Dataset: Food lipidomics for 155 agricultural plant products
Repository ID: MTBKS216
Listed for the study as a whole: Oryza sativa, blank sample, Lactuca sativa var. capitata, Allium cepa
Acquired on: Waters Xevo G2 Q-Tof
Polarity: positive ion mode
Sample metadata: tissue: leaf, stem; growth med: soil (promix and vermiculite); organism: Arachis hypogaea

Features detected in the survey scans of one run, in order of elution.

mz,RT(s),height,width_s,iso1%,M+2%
335.246,176,7.4e2,14,-,-
706.507,176,1.2e3,7,41,-
831.528,176,6.6e2,5,-,-
832.534,176,6.4e2,2,-,-
970.613,176,5.9e2,4,-,-
822.557,177,9.9e2,12,-,-
794.533,177,7.9e2,12,74,-
190.957,177,7.2e2,19,-,-
361.257,177,5.9e2,6,-,-
838.573,177,5.9e2,5,-,-
441.370,177,5.5e2,4,-,-
199.176,177,4.2e2,5,-,-
381.298,178,1.4e3,4,-,-
790.570,178,1.0e3,13,-,-
755.527,178,8.0e2,5,-,-
1058.837,178,7.6e2,3,-,-
812.563,178,7.4e2,4,-,-
644.483,178,6.1e2,6,60,-
393.277,178,4.8e2,7,-,-
834.559,178,4.1e2,4,-,-
171.153,178,4.1e2,3,-,-
779.528,178,3.8e2,9,-,-
812.522,179,1.0e3,8,-,-
1059.086,179,1.0e3,4,-,-
644.472,179,9.5e2,3,-,-
628.464,179,8.9e2,4,-,-
797.547,179,6.2e2,4,-,-
1059.591,179,4.4e2,3,-,-
796.562,179,9.5e2,5,-,-
762.496,179,5.9e2,4,-,-
566.390,180,7.1e2,11,-,-
664.447,180,7.0e2,7,-,-
219.174,180,3.2e2,4,-,-
678.487,180,7.8e2,4,-,-
565.401,181,5.3e2,6,-,-
643.470,181,3.4e2,13,-,-
310.311,182,1.4e3,3,-,-
491.340,182,6.8e2,3,-,-
848.570,182,4.5e2,7,-,-
828.570,182,4.1e2,4,-,-
